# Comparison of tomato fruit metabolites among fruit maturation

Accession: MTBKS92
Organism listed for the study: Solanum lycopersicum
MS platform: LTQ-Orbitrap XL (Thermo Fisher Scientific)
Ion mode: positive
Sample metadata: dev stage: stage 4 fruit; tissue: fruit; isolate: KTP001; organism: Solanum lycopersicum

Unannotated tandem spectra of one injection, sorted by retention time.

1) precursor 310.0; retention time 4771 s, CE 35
202.0  37, 203.9  79, 244.0  168, 245.9  372, 267.8  413, 281.9  919, 309.9  1000

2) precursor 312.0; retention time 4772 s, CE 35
203.8  91, 206.0  67, 209.4  32, 245.9  404, 246.9  48, 248.0  154, 249.0  33, 269.8  419, 276.1  38, 283.9  804, 293.9  154, 295.0  77, 311.9  1000

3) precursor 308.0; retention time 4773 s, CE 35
201.9  141, 209.0  41, 243.9  551, 245.0  64, 265.8  439, 279.9  977, 290.1  59, 307.9  1000

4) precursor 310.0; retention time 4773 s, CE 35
201.8  49, 203.8  76, 244.0  167, 245.9  328, 247.0  46, 267.9  378, 281.9  982, 292.1  40, 309.9  1000

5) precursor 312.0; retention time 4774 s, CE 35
203.9  118, 205.9  49, 245.8  364, 247.0  60, 247.9  147, 269.9  457, 270.8  45, 283.9  991, 284.8  58, 294.0  152, 311.9  1000

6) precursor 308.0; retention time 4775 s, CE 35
174.8  37, 201.9  117, 209.0  53, 243.9  481, 245.0  67, 265.8  404, 279.9  834, 290.0  65, 307.9  1000

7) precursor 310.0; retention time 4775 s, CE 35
202.0  49, 203.8  77, 243.9  159, 245.8  349, 247.0  44, 267.9  384, 281.9  854, 292.1  36, 309.9  1000

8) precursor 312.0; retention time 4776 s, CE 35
204.0  126, 205.8  86, 210.0  56, 211.0  50, 245.9  347, 246.9  52, 247.9  183, 267.1  47, 269.8  372, 283.9  996, 294.0  194, 295.1  49, 311.9  1000

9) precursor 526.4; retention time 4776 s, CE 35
327.1  1000, 509.0  653

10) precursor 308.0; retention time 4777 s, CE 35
201.8  122, 208.0  36, 243.9  510, 245.0  85, 265.9  389, 279.9  830, 307.9  1000

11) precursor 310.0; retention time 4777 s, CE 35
203.9  84, 243.9  153, 245.2  37, 245.9  303, 247.0  40, 267.9  380, 281.9  885, 309.9  1000

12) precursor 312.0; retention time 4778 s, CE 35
203.9  90, 205.9  44, 245.8  367, 246.9  61, 248.1  176, 269.8  404, 283.9  1000, 294.1  97, 295.0  60, 311.9  945

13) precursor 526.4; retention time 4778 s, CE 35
327.1  1000, 509.0  545

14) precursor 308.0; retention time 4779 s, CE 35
201.9  155, 208.0  40, 244.0  519, 245.0  86, 265.9  384, 279.9  875, 290.1  75, 307.9  1000

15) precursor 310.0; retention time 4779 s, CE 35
202.0  41, 203.9  84, 243.9  166, 245.9  387, 247.0  49, 267.9  406, 282.0  954, 309.9  1000

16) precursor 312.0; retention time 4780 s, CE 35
203.8  55, 210.3  49, 246.0  268, 248.0  173, 269.8  372, 283.8  1000, 294.2  149, 295.0  61, 311.9  995

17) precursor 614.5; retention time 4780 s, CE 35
415.1  1000, 448.2  41, 449.2  97, 597.2  210

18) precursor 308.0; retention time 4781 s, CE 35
201.9  141, 208.1  45, 209.0  38, 243.9  515, 244.9  72, 265.8  403, 279.9  932, 290.1  68, 308.0  1000

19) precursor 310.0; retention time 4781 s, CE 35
201.8  43, 203.9  69, 244.0  144, 245.9  419, 267.9  376, 281.9  971, 292.0  39, 309.9  1000

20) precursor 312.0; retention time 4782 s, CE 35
204.0  95, 205.8  51, 210.9  48, 246.0  335, 247.0  69, 248.0  153, 269.8  416, 283.4  89, 284.0  1000, 294.1  125, 295.0  50, 311.9  967

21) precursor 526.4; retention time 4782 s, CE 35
327.0  1000, 508.3  65, 509.0  575

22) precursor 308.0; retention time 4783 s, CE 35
201.9  151, 208.0  51, 244.0  526, 244.9  79, 265.8  368, 279.9  887, 290.1  66, 307.9  1000

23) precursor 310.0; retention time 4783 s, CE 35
203.9  79, 207.9  38, 243.9  167, 245.9  310, 246.9  43, 267.8  378, 281.9  877, 292.0  42, 309.9  1000

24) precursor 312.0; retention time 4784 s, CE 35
203.9  91, 205.9  49, 211.1  40, 246.0  416, 247.2  84, 247.9  227, 249.0  40, 269.9  399, 283.9  1000, 294.1  189, 312.0  938

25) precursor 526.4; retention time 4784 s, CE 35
327.1  1000, 508.5  83, 509.1  460

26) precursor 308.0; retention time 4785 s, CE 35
201.9  164, 208.0  37, 208.9  49, 243.9  481, 244.9  78, 265.9  402, 279.8  916, 290.0  60, 307.9  1000

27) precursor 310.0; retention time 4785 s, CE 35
201.9  47, 203.9  97, 243.9  197, 245.9  354, 267.9  421, 281.8  959, 309.9  1000

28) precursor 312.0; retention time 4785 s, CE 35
203.8  112, 245.9  333, 247.0  75, 248.0  212, 269.9  464, 283.9  1000, 294.1  158, 312.0  905

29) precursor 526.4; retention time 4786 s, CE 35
327.1  1000, 509.0  528

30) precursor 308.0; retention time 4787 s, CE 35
201.9  142, 209.0  40, 244.0  537, 245.0  51, 265.8  387, 279.9  939, 289.9  80, 307.9  1000
